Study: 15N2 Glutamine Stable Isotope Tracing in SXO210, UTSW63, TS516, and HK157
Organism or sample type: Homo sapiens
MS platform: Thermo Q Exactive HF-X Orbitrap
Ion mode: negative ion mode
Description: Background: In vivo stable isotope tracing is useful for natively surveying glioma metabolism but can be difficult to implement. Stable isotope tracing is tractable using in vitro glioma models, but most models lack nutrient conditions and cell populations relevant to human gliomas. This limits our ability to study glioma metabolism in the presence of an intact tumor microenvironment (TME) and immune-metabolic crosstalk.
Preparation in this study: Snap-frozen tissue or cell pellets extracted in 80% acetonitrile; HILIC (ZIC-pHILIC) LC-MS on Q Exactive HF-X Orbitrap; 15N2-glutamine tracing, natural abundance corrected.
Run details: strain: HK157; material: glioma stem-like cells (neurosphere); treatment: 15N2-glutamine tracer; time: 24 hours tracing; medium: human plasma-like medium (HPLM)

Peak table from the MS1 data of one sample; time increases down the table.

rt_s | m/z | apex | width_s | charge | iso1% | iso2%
285 | 231.052 | 4.8e4 | 11 | - | - | -
285 | 280.056 | 3.7e4 | 9 | - | - | -
286 | 79.957 | 3.9e4 | 8 | - | - | -
286 | 166.015 | 3.6e4 | 15 | - | - | -
289 | 251.078 | 3.7e5 | 9 | 1 | 12 | -
289 | 169.029 | 2.8e5 | 8 | - | - | -
289 | 385.113 | 1.6e5 | 21 | - | - | -
289 | 526.165 | 1.2e5 | 11 | 1 | 23 | -
289 | 101.079 | 4.8e4 | 33 | - | - | -
289 | 140.035 | 3.5e4 | 7 | - | - | -
289 | 385.013 | 3.5e4 | 74 | - | - | -
290 | 111.020 | 2.9e5 | 16 | - | - | -
290 | 229.111 | 1.5e5 | 28 | - | - | -
290 | 306.057 | 8.8e4 | 9 | - | - | -
290 | 303.083 | 7.1e4 | 7 | - | - | -
290 | 119.059 | 4.3e4 | 76 | - | - | -
291 | 112.040 | 2.5e5 | 8 | - | - | -
291 | 279.038 | 2.3e5 | 8 | - | - | -
291 | 158.989 | 9.9e4 | 54 | - | - | -
291 | 325.065 | 9.7e4 | 8 | - | - | -
291 | 139.051 | 7.8e4 | 8 | - | - | -
291 | 110.024 | 7.0e4 | 13 | - | - | -
291 | 188.939 | 6.8e4 | 94 | - | - | -
291 | 281.036 | 6.8e4 | 11 | - | - | -
291 | 124.974 | 6.7e4 | 12 | - | - | -
291 | 363.021 | 5.6e4 | 8 | - | - | -
291 | 347.047 | 4.0e4 | 7 | - | - | -
291 | 98.967 | 3.7e4 | 15 | - | - | -
292 | 180.952 | 1.0e5 | 73 | - | - | -
292 | 149.994 | 8.0e4 | 34 | - | - | -
293 | 270.101 | 3.3e5 | 170 | - | - | -
293 | 330.901 | 4.2e4 | 62 | - | - | -
293 | 310.877 | 3.8e4 | 75 | - | - | -
294 | 82.954 | 1.8e5 | 8 | - | - | -
296 | 168.948 | 2.4e5 | 31 | - | - | -
296 | 110.975 | 1.7e5 | 7 | - | - | -
296 | 270.935 | 9.1e4 | 129 | - | - | -
296 | 157.013 | 6.2e4 | 9 | - | - | -
296 | 358.856 | 5.2e4 | 40 | - | - | -
296 | 384.952 | 4.9e4 | 28 | - | - | -
296 | 84.951 | 4.7e4 | 7 | - | - | -
296 | 222.942 | 3.7e4 | 76 | - | - | -
297 | 135.031 | 6.7e5 | 9 | 1 | 6 | -
297 | 254.961 | 1.3e5 | 111 | - | - | -
297 | 220.008 | 4.1e4 | 8 | - | - | -
297 | 305.864 | 3.7e4 | 32 | - | - | -
297 | 225.098 | 3.5e4 | 11 | - | - | -
298 | 100.022 | 1.9e5 | 8 | - | - | -
298 | 144.012 | 1.3e5 | 7 | - | - | -
298 | 165.077 | 8.0e4 | 9 | - | - | -
298 | 228.932 | 4.8e4 | 49 | - | - | -
298 | 119.037 | 3.7e4 | 12 | - | - | -
299 | 121.031 | 2.4e5 | 63 | - | - | -
300 | 236.861 | 6.0e4 | 63 | - | - | -
300 | 198.962 | 4.1e4 | 91 | - | - | -
301 | 168.993 | 1.2e5 | 49 | - | - | -
301 | 248.057 | 8.4e4 | 76 | - | - | -
301 | 164.978 | 6.1e4 | 35 | - | - | -
301 | 169.001 | 4.8e4 | 26 | - | - | -
301 | 191.082 | 3.8e4 | 8 | - | - | -
303 | 166.054 | 7.4e5 | 20 | 1 | 8 | -
303 | 74.962 | 4.5e4 | 26 | - | - | -
303 | 294.877 | 4.2e4 | 53 | - | - | -
304 | 220.887 | 2.4e5 | 98 | - | - | -
304 | 278.845 | 4.3e4 | 82 | - | - | -
305 | 202.037 | 2.2e5 | 100 | - | - | -
305 | 342.882 | 9.2e4 | 66 | - | - | -
305 | 136.045 | 4.5e4 | 25 | - | - | -
306 | 229.042 | 1.1e5 | 30 | - | - | -
306 | 141.020 | 5.8e4 | 4 | - | - | -
306 | 276.853 | 4.5e4 | 71 | - | - | -
306 | 220.990 | 3.7e4 | 70 | - | - | -
307 | 72.993 | 6.8e5 | 26 | - | - | -
307 | 115.040 | 3.0e5 | 107 | - | - | -
307 | 286.916 | 1.9e5 | 76 | - | - | -
307 | 178.934 | 5.6e4 | 61 | - | - | -
307 | 124.974 | 5.3e4 | 36 | - | - | -
307 | 101.080 | 4.8e4 | 69 | - | - | -
307 | 135.986 | 3.8e4 | 25 | - | - | -
309 | 239.113 | 8.7e4 | 9 | - | - | -
309 | 384.990 | 4.9e4 | 12 | - | - | -
310 | 220.944 | 3.5e5 | 67 | - | - | -
310 | 122.022 | 9.1e4 | 95 | - | - | -
310 | 119.037 | 4.8e4 | 16 | - | - | -
310 | 271.105 | 4.5e4 | 46 | - | - | -
310 | 135.921 | 3.7e4 | 12 | - | - | -
311 | 260.879 | 9.4e4 | 81 | - | - | -
311 | 326.908 | 8.9e4 | 42 | - | - | -
311 | 158.970 | 6.0e4 | 50 | - | - | -
314 | 270.942 | 8.5e4 | 55 | - | - | -
314 | 137.996 | 5.7e4 | 102 | - | - | -
314 | 424.828 | 4.1e4 | 42 | - | - | -
314 | 139.051 | 3.9e4 | 8 | - | - | -
316 | 172.098 | 7.2e4 | 9 | - | - | -
316 | 118.918 | 6.5e4 | 23 | - | - | -
316 | 169.011 | 6.0e4 | 8 | - | - | -
316 | 190.993 | 5.2e4 | 7 | - | - | -
316 | 206.967 | 4.4e4 | 7 | - | - | -
317 | 87.045 | 7.8e5 | 21 | - | - | -
317 | 226.083 | 1.7e5 | 8 | - | - | -
317 | 318.864 | 7.5e4 | 64 | - | - | -
317 | 83.025 | 4.9e4 | 41 | - | - | -
317 | 304.888 | 4.9e4 | 11 | - | - | -
317 | 195.014 | 4.5e4 | 59 | - | - | -
317 | 392.880 | 3.7e4 | 16 | - | - | -
317 | 238.916 | 3.6e4 | 47 | - | - | -
318 | 141.012 | 8.8e4 | 20 | - | - | -
318 | 310.934 | 3.8e4 | 54 | - | - | -
319 | 408.854 | 4.6e4 | 48 | - | - | -
321 | 368.919 | 1.1e5 | 57 | - | - | -
321 | 99.009 | 5.0e4 | 26 | - | - | -
321 | 352.945 | 4.5e4 | 47 | - | - | -
323 | 238.910 | 9.2e4 | 57 | - | - | -
323 | 313.150 | 5.5e4 | 12 | - | - | -
323 | 114.980 | 4.5e4 | 77 | - | - | -
324 | 230.045 | 2.6e5 | 96 | - | - | -
324 | 302.947 | 2.1e5 | 52 | - | - | -
324 | 302.890 | 1.9e5 | 77 | - | - | -
324 | 236.918 | 1.7e5 | 66 | - | - | -
324 | 141.048 | 1.1e5 | 15 | - | - | -
324 | 278.903 | 5.0e4 | 38 | - | - | -
324 | 408.911 | 4.3e4 | 57 | - | - | -
324 | 231.054 | 4.3e4 | 73 | - | - | -
325 | 204.970 | 2.3e5 | 68 | - | - | -
326 | 196.983 | 8.2e4 | 61 | - | - | -
326 | 276.943 | 4.8e4 | 76 | - | - | -
326 | 223.093 | 4.7e4 | 7 | - | - | -
327 | 163.072 | 8.9e4 | 7 | - | - | -
327 | 132.946 | 4.8e4 | 71 | - | - | -
327 | 157.027 | 3.8e4 | 69 | - | - | -
328 | 141.047 | 1.5e5 | 6 | - | - | -
328 | 149.994 | 7.0e4 | 46 | - | - | -
328 | 374.919 | 4.2e4 | 64 | - | - | -
328 | 254.884 | 3.5e4 | 61 | - | - | -
330 | 110.036 | 6.8e5 | 6 | 1 | 5 | -
330 | 181.015 | 1.2e5 | 35 | - | - | -
330 | 440.859 | 4.2e4 | 40 | - | - | -
330 | 490.857 | 3.9e4 | 26 | - | - | -
331 | 181.009 | 2.7e5 | 101 | - | - | -
331 | 178.051 | 2.6e5 | 7 | - | - | -
331 | 249.049 | 2.1e5 | 8 | 1 | 12 | -
331 | 222.030 | 7.5e4 | 9 | - | - | -
331 | 132.012 | 6.5e4 | 8 | - | - | -
331 | 424.886 | 5.7e4 | 27 | - | - | -
331 | 265.023 | 4.4e4 | 6 | - | - | -
331 | 214.015 | 3.8e4 | 5 | - | - | -
332 | 246.074 | 4.3e5 | 9 | 1 | 12 | -
332 | 384.893 | 1.3e5 | 54 | - | - | -
332 | 262.048 | 1.1e5 | 9 | - | - | -
332 | 204.064 | 8.0e4 | 9 | - | - | -
332 | 137.024 | 4.6e4 | 105 | - | - | -
333 | 147.045 | 8.3e4 | 8 | - | - | -
333 | 173.081 | 8.0e4 | 11 | - | - | -
333 | 400.867 | 6.8e4 | 49 | - | - | -
333 | 156.998 | 4.6e4 | 7 | - | - | -
334 | 130.087 | 5.2e5 | 4 | - | - | -
334 | 141.013 | 1.1e5 | 32 | - | - | -
334 | 169.001 | 3.7e4 | 48 | - | - | -
335 | 119.010 | 6.1e4 | 15 | - | - | -
337 | 140.985 | 1.8e5 | 14 | - | - | -
337 | 454.111 | 5.4e4 | 10 | - | - | -
337 | 156.954 | 4.9e4 | 34 | - | - | -
338 | 289.055 | 3.8e4 | 10 | - | - | -
338 | 368.912 | 3.5e4 | 69 | - | - | -
339 | 267.073 | 7.1e5 | 9 | 1 | 10 | -
339 | 384.958 | 8.5e4 | 9 | - | - | -
339 | 349.076 | 6.7e4 | 10 | - | - | -
339 | 229.055 | 6.2e4 | 29 | - | - | -
339 | 188.046 | 4.7e4 | 9 | - | - | -
339 | 450.922 | 4.6e4 | 30 | - | - | -
340 | 212.090 | 3.5e5 | 9 | 1 | 7 | -
340 | 266.089 | 1.9e5 | 9 | - | - | -
340 | 215.065 | 1.2e5 | 9 | - | - | -
340 | 228.064 | 9.1e4 | 9 | - | - | -
340 | 170.080 | 5.1e4 | 9 | - | - | -
340 | 355.073 | 4.7e4 | 6 | - | - | -
341 | 100.004 | 2.4e5 | 165 | - | - | -
341 | 176.093 | 6.1e4 | 8 | - | - | -
341 | 352.938 | 4.9e4 | 21 | - | - | -
342 | 289.101 | 1.2e5 | 8 | 1 | 18 | -
344 | 228.984 | 8.4e4 | 34 | - | - | -
344 | 300.106 | 7.0e4 | 6 | - | - | -
344 | 384.834 | 6.7e4 | 14 | - | - | -
345 | 169.031 | 1.2e5 | 22 | - | - | -
345 | 385.114 | 6.5e4 | 42 | - | - | -
345 | 264.953 | 4.6e4 | 40 | - | - | -
345 | 141.021 | 4.3e4 | 21 | - | - | -
345 | 136.044 | 3.8e4 | 119 | - | - | -
346 | 141.048 | 1.6e5 | 19 | - | - | -
346 | 286.973 | 1.2e5 | 46 | - | - | -
346 | 243.080 | 6.6e4 | 7 | - | - | -
347 | 384.959 | 8.8e4 | 11 | - | - | -
348 | 166.018 | 2.1e5 | 7 | - | - | -
348 | 115.003 | 6.4e4 | 21 | - | - | -
348 | 482.870 | 6.1e4 | 34 | - | - | -
348 | 203.023 | 6.1e4 | 22 | - | - | -
348 | 215.028 | 3.5e4 | 6 | - | - | -
348 | 166.993 | 3.5e4 | 36 | - | - | -
349 | 130.051 | 3.1e5 | 7 | - | - | -
349 | 119.036 | 5.2e4 | 12 | - | - | -
349 | 248.939 | 4.2e4 | 21 | - | - | -
351 | 87.045 | 4.5e5 | 5 | - | - | -
351 | 146.962 | 5.0e4 | 5 | - | - | -
352 | 101.981 | 1.3e5 | 9 | - | - | -
352 | 384.984 | 5.5e4 | 18 | - | - | -
352 | 119.031 | 4.3e4 | 72 | - | - | -
352 | 126.905 | 4.1e4 | 12 | - | - | -
353 | 219.977 | 4.9e4 | 9 | - | - | -
353 | 289.948 | 4.3e4 | 12 | - | - | -
353 | 429.935 | 4.1e4 | 12 | - | - | -
353 | 239.893 | 3.7e4 | 13 | - | - | -
354 | 265.929 | 1.5e5 | 11 | - | - | -
354 | 347.932 | 1.1e5 | 12 | - | - | -
354 | 157.970 | 6.5e4 | 12 | - | - | -
354 | 164.938 | 6.1e4 | 9 | - | - | -
354 | 337.870 | 4.7e4 | 12 | - | - | -
354 | 204.000 | 4.6e4 | 7 | - | - | -
354 | 403.899 | 3.8e4 | 11 | - | - | -
354 | 284.878 | 3.6e4 | 6 | - | - | -
354 | 379.880 | 3.5e4 | 12 | - | - | -
355 | 148.970 | 8.2e4 | 8 | - | - | -
355 | 331.958 | 8.0e4 | 13 | - | - | -
355 | 321.896 | 6.6e4 | 12 | - | - | -
355 | 249.955 | 6.5e4 | 11 | - | - | -
355 | 281.903 | 5.7e4 | 13 | - | - | -
355 | 121.944 | 5.2e4 | 19 | - | - | -
355 | 184.981 | 4.8e4 | 9 | - | - | -
355 | 223.919 | 4.8e4 | 9 | - | - | -
355 | 147.963 | 4.4e4 | 8 | - | - | -
355 | 273.076 | 4.2e4 | 9 | - | - | -
355 | 268.904 | 4.0e4 | 7 | - | - | -
355 | 363.963 | 3.8e4 | 8 | - | - | -
355 | 387.867 | 3.7e4 | 7 | - | - | -
355 | 135.921 | 3.7e4 | 23 | - | - | -
355 | 366.881 | 3.7e4 | 6 | - | - | -
356 | 363.906 | 1.1e5 | 11 | - | - | -
356 | 305.922 | 9.2e4 | 11 | - | - | -
356 | 181.050 | 5.1e4 | 7 | - | - | -
356 | 183.984 | 4.5e4 | 16 | - | - | -
356 | 485.902 | 3.8e4 | 11 | - | - | -
356 | 350.907 | 3.6e4 | 7 | - | - | -
358 | 143.991 | 5.4e5 | 18 | - | - | -
358 | 146.968 | 1.2e5 | 6 | - | - | -
358 | 159.965 | 1.0e5 | 18 | - | - | -
359 | 103.040 | 3.6e5 | 7 | - | - | -
359 | 168.985 | 8.3e4 | 15 | - | - | -
359 | 203.023 | 7.6e4 | 7 | - | - | -
360 | 168.948 | 1.3e5 | 23 | - | - | -
361 | 140.986 | 1.9e5 | 13 | - | - | -
361 | 119.011 | 5.8e4 | 25 | - | - | -
361 | 141.008 | 3.8e4 | 47 | - | - | -
361 | 176.983 | 3.7e4 | 13 | - | - | -
362 | 280.927 | 3.7e4 | 40 | - | - | -
364 | 242.078 | 7.1e4 | 7 | - | - | -
364 | 338.998 | 3.6e4 | 23 | - | - | -
365 | 466.896 | 7.0e4 | 15 | - | - | -
365 | 119.059 | 5.8e4 | 25 | - | - | -
365 | 157.028 | 4.8e4 | 22 | - | - | -
365 | 105.019 | 4.0e4 | 26 | - | - | -
365 | 101.080 | 3.5e4 | 22 | - | - | -
365 | 132.982 | 3.5e4 | 13 | - | - | -
366 | 203.023 | 6.8e4 | 7 | - | - | -
366 | 241.038 | 6.1e4 | 12 | - | - | -
366 | 368.976 | 5.8e4 | 54 | - | - | -
367 | 323.041 | 5.6e4 | 11 | - | - | -
367 | 116.050 | 4.3e4 | 11 | - | - | -
367 | 150.041 | 3.7e4 | 7 | - | - | -
368 | 285.085 | 1.1e5 | 9 | - | - | -
368 | 190.993 | 5.8e4 | 6 | - | - | -
368 | 151.026 | 5.2e4 | 9 | - | - | -
368 | 307.067 | 4.6e4 | 9 | - | - | -
368 | 74.033 | 4.2e4 | 7 | - | - | -
368 | 206.967 | 3.5e4 | 5 | - | - | -
369 | 217.012 | 2.0e5 | 6 | - | - | -
369 | 160.061 | 1.7e5 | 7 | - | - | -
369 | 211.020 | 1.3e5 | 8 | - | - | -
369 | 224.853 | 9.2e4 | 13 | - | - | -
369 | 270.975 | 6.9e4 | 6 | - | - | -
369 | 133.031 | 6.7e4 | 6 | - | - | -
369 | 306.960 | 5.4e4 | 9 | - | - | -
369 | 288.986 | 5.3e4 | 5 | - | - | -
369 | 352.104 | 4.7e4 | 84 | - | - | -
371 | 186.045 | 7.6e5 | 6 | - | - | -
371 | 201.038 | 5.6e5 | 6 | - | - | -
371 | 148.043 | 3.7e5 | 7 | - | - | -
371 | 174.002 | 2.3e5 | 7 | - | - | -
371 | 129.017 | 1.8e5 | 7 | - | - | -
371 | 115.020 | 1.5e5 | 7 | - | - | -
371 | 290.986 | 1.4e5 | 8 | - | - | -
371 | 193.009 | 1.1e5 | 7 | - | - | -
371 | 181.015 | 1.1e5 | 25 | - | - | -
371 | 233.021 | 1.0e5 | 7 | - | - | -
371 | 247.013 | 1.0e5 | 8 | - | - | -
371 | 374.968 | 9.8e4 | 7 | - | - | -
371 | 225.064 | 9.6e4 | 11 | - | - | -
371 | 226.994 | 9.4e4 | 8 | - | - | -
371 | 275.012 | 9.2e4 | 8 | - | - | -
371 | 141.019 | 9.1e4 | 27 | - | - | -
371 | 157.011 | 9.0e4 | 7 | - | - | -
371 | 189.057 | 8.7e4 | 6 | - | - | -
371 | 253.030 | 7.8e4 | 8 | - | - | -
371 | 292.965 | 7.6e4 | 8 | - | - | -
371 | 146.983 | 7.5e4 | 7 | - | - | -
371 | 231.036 | 6.9e4 | 7 | - | - | -
371 | 192.998 | 5.0e4 | 6 | - | - | -
371 | 313.039 | 4.9e4 | 6 | - | - | -
371 | 241.030 | 4.7e4 | 5 | - | - | -
371 | 248.918 | 4.7e4 | 6 | - | - | -
371 | 335.033 | 4.6e4 | 7 | - | - | -
371 | 388.963 | 4.3e4 | 6 | - | - | -
371 | 189.976 | 4.3e4 | 6 | - | - | -
371 | 336.971 | 4.2e4 | 6 | - | - | -
371 | 229.042 | 4.0e4 | 20 | - | - | -
371 | 357.015 | 3.8e4 | 7 | - | - | -
371 | 293.023 | 3.5e4 | 8 | - | - | -
371 | 590.967 | 3.5e4 | 32 | - | - | -
372 | 230.046 | 9.5e4 | 6 | - | - | -
372 | 320.997 | 8.7e4 | 23 | - | - | -
372 | 208.983 | 8.5e4 | 8 | - | - | -
372 | 372.989 | 7.9e4 | 6 | - | - | -
372 | 308.939 | 5.6e4 | 9 | - | - | -
372 | 390.943 | 4.2e4 | 9 | - | - | -
372 | 167.057 | 3.9e4 | 34 | - | - | -
373 | 138.031 | 4.5e4 | 33 | - | - | -
374 | 89.040 | 1.5e5 | 6 | - | - | -
374 | 141.021 | 8.2e4 | 7 | - | - | -
374 | 334.895 | 7.8e4 | 26 | - | - | -
374 | 173.056 | 7.5e4 | 33 | - | - | -
374 | 416.898 | 6.0e4 | 33 | - | - | -
375 | 128.010 | 3.7e5 | 32 | - | - | -
375 | 384.951 | 1.0e5 | 30 | - | - | -
375 | 498.901 | 5.6e4 | 36 | - | - | -
376 | 172.958 | 7.6e5 | 35 | - | - | -
376 | 344.958 | 2.4e5 | 79 | 1 | 11 | -
376 | 580.904 | 4.1e4 | 27 | - | - | -
376 | 548.899 | 4.0e4 | 28 | - | - | -
376 | 338.998 | 3.7e4 | 13 | - | - | -
378 | 262.955 | 4.6e5 | 112 | - | - | -
378 | 158.989 | 2.0e5 | 95 | - | - | -
378 | 120.038 | 1.5e5 | 140 | - | - | -
378 | 426.961 | 1.3e5 | 27 | - | - | -
378 | 236.861 | 4.1e4 | 40 | - | - | -
378 | 564.873 | 3.6e4 | 32 | - | - | -
379 | 360.932 | 2.0e5 | 43 | - | - | -
379 | 141.047 | 1.8e5 | 21 | - | - | -
379 | 263.012 | 1.2e5 | 71 | - | - | -
379 | 400.924 | 1.1e5 | 41 | - | - | -
379 | 146.046 | 8.3e4 | 8 | - | - | -
379 | 424.885 | 3.9e4 | 16 | - | - | -
379 | 374.919 | 3.6e4 | 18 | - | - | -
380 | 99.006 | 3.3e5 | 87 | - | - | -
380 | 360.989 | 1.2e5 | 39 | - | - | -
380 | 442.935 | 1.1e5 | 39 | - | - | -
380 | 384.986 | 5.9e4 | 14 | - | - | -
380 | 606.941 | 5.4e4 | 14 | - | - | -
381 | 318.921 | 1.8e5 | 39 | - | - | -
381 | 278.929 | 1.7e5 | 105 | - | - | -
381 | 278.986 | 8.9e4 | 41 | - | - | -
381 | 143.021 | 8.9e4 | 83 | - | - | -
381 | 482.927 | 7.2e4 | 37 | - | - | -
381 | 466.953 | 6.4e4 | 21 | - | - | -
381 | 458.909 | 6.3e4 | 25 | - | - | -
381 | 376.963 | 6.2e4 | 39 | - | - | -
381 | 442.992 | 5.1e4 | 27 | - | - | -
381 | 381.009 | 4.9e4 | 18 | - | - | -
381 | 458.966 | 4.9e4 | 18 | - | - | -
382 | 229.134 | 9.0e4 | 9 | - | - | -
382 | 524.938 | 7.0e4 | 28 | - | - | -
382 | 540.912 | 5.2e4 | 22 | - | - | -
382 | 564.930 | 4.8e4 | 26 | - | - | -
382 | 396.983 | 3.6e4 | 16 | - | - | -
383 | 307.112 | 3.0e5 | 9 | 1 | 19 | -
383 | 246.981 | 2.8e5 | 97 | - | - | -
383 | 137.991 | 3.6e4 | 18 | - | - | -
385 | 328.984 | 1.6e5 | 69 | - | - | -
385 | 198.038 | 1.6e5 | 9 | - | - | -
385 | 121.031 | 1.5e5 | 41 | - | - | -
385 | 201.013 | 1.2e5 | 8 | - | - | -
385 | 152.002 | 5.4e4 | 7 | - | - | -
385 | 156.998 | 3.9e4 | 9 | - | - | -
385 | 141.027 | 3.7e4 | 12 | - | - | -
386 | 74.025 | 1.5e5 | 10 | - | - | -
386 | 203.023 | 9.8e4 | 26 | - | - | -
386 | 352.938 | 4.1e4 | 15 | - | - | -
387 | 141.048 | 1.5e5 | 7 | - | - | -
387 | 181.015 | 8.1e4 | 6 | - | - | -
387 | 384.959 | 7.1e4 | 11 | - | - | -
387 | 385.115 | 4.5e4 | 24 | - | - | -
388 | 253.080 | 4.6e4 | 5 | - | - | -
388 | 119.059 | 4.4e4 | 26 | - | - | -
389 | 282.084 | 1.1e5 | 10 | - | - | -
389 | 198.074 | 8.9e4 | 9 | - | - | -
389 | 416.031 | 4.3e4 | 9 | - | - | -
389 | 141.026 | 4.1e4 | 33 | - | - | -
389 | 357.989 | 3.7e4 | 8 | - | - | -
390 | 251.101 | 2.9e5 | 8 | 1 | 13 | -
390 | 212.033 | 2.2e5 | 8 | - | - | -
390 | 256.067 | 1.4e5 | 8 | - | - | -
390 | 154.048 | 8.6e4 | 9 | - | - | -
390 | 317.997 | 8.0e4 | 8 | - | - | -
